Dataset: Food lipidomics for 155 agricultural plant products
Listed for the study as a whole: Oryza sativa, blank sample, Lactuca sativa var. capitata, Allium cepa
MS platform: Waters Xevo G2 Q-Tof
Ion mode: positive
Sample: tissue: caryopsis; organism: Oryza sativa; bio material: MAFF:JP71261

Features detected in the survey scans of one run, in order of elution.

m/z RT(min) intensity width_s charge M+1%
165.0913 3.73 1.1e3 7 - -
227.1984 3.73 6.5e2 7 - -
115.0758 3.73 6.3e2 27 - -
205.1238 3.74 1.5e3 3 - -
338.3371 3.74 9.2e2 4 - -
427.3792 3.74 7.3e2 4 - -
119.0916 3.74 6.8e2 6 - -
422.3327 3.74 6.8e2 5 - -
121.1230 3.76 1.4e3 42 - -
195.1308 3.76 1.2e3 4 - -
151.0977 3.76 9.0e2 16 - -
421.3855 3.77 1.5e3 4 - -
195.1253 3.77 8.4e2 7 - -
262.1666 3.77 6.6e2 6 - -
239.1620 3.78 7.4e2 11 - -
413.2617 3.79 1.6e3 2 - -
595.4341 3.79 1.4e3 4 - -
612.4703 3.79 1.1e3 3 - -
211.0983 3.79 6.0e2 3 - -
421.3786 3.79 1.2e3 6 - -
704.4998 3.79 9.0e2 5 - -
195.1007 3.79 6.0e2 3 - -
616.5015 3.80 9.7e2 6 - -
201.1136 3.80 8.7e2 5 - -
776.5704 3.80 8.5e2 4 - -
260.1500 3.81 8.5e2 9 - -
659.4840 3.81 7.6e2 5 - -
576.5001 3.83 1.4e3 8 - -
255.1594 3.83 9.0e2 23 - -
241.1447 3.83 7.2e2 15 - -
243.1207 3.83 6.9e2 9 - -
802.5880 3.85 1.3e3 7 1 48
213.1141 3.85 1.3e3 24 - -
260.1445 3.85 1.1e3 12 - -
199.0952 3.85 1.0e3 11 - -
197.1178 3.85 8.3e2 27 - -
943.4293 3.85 7.4e2 5 - -
832.5767 3.85 7.4e2 6 - -
185.0795 3.85 6.2e2 13 - -
213.1476 3.87 9.2e2 10 - -
229.1463 3.87 9.1e2 12 - -
861.5485 3.89 1.7e3 6 - -
167.1071 3.89 9.4e2 24 - -
193.1457 3.89 8.2e2 14 - -
183.1385 3.89 6.7e2 7 - -
139.0502 3.89 6.6e2 12 - -
648.5121 3.92 1.4e3 7 - -
458.4215 3.92 9.2e2 7 - -
223.1343 3.92 6.2e2 12 - -
338.3443 3.92 5.9e2 12 - -
190.9584 3.94 1.2e3 29 - -
747.5166 3.94 1.2e3 5 - -
448.3475 3.94 7.9e2 13 - -
171.1012 3.94 7.5e2 30 - -
101.0602 3.94 7.1e2 10 - -
239.1283 3.94 7.0e2 21 - -
103.1131 3.94 6.3e2 18 - -
225.1118 3.96 1.1e3 11 - -
932.6248 3.96 8.9e2 7 - -
450.3600 3.96 8.8e2 6 - -
253.1394 3.96 8.2e2 9 - -
728.5237 3.96 8.0e2 6 - -
713.4952 3.98 1.1e3 4 - -
141.0924 3.98 1.0e3 3 - -
244.1522 3.98 6.6e2 7 - -
119.0888 3.98 6.2e2 17 - -
705.5128 3.98 9.3e2 5 - -
227.2049 3.98 7.0e2 5 - -
195.1236 3.98 6.0e2 14 - -
834.6052 3.98 6.0e2 7 - -
229.1433 4.00 1.1e3 7 - -
745.4767 4.00 8.6e2 5 - -
745.5164 4.00 8.5e2 9 - -
626.5321 4.01 1.1e3 6 - -
481.4729 4.01 1.1e3 4 - -
166.9581 4.01 9.0e2 6 - -
267.1544 4.01 7.1e2 6 - -
965.6157 4.01 6.6e2 5 - -
718.5295 4.02 8.4e2 5 - -
393.2917 4.04 1.1e3 5 - -
171.1046 4.04 8.4e2 17 - -
211.1006 4.04 8.0e2 10 - -
269.1749 4.04 6.3e2 13 - -
820.5205 4.06 1.0e3 6 - -
617.5152 4.06 9.6e2 7 - -
839.5561 4.06 9.0e2 6 - -
579.5205 4.06 8.7e2 4 - -
288.1811 4.06 7.2e2 28 - -
245.1400 4.06 6.7e2 6 - -
445.3637 4.07 1.7e3 6 - -
213.1089 4.07 7.4e2 10 - -
875.4982 4.07 6.5e2 6 1 81
449.3348 4.09 7.2e2 13 - -
103.1109 4.09 7.1e2 9 - -
790.5906 4.09 6.4e2 10 - -
714.5173 4.10 9.9e2 11 - -
243.1598 4.10 7.4e2 8 - -
130.1613 4.10 7.2e2 6 - -
139.0465 4.10 5.9e2 9 - -
881.5666 4.12 1.1e3 8 - -
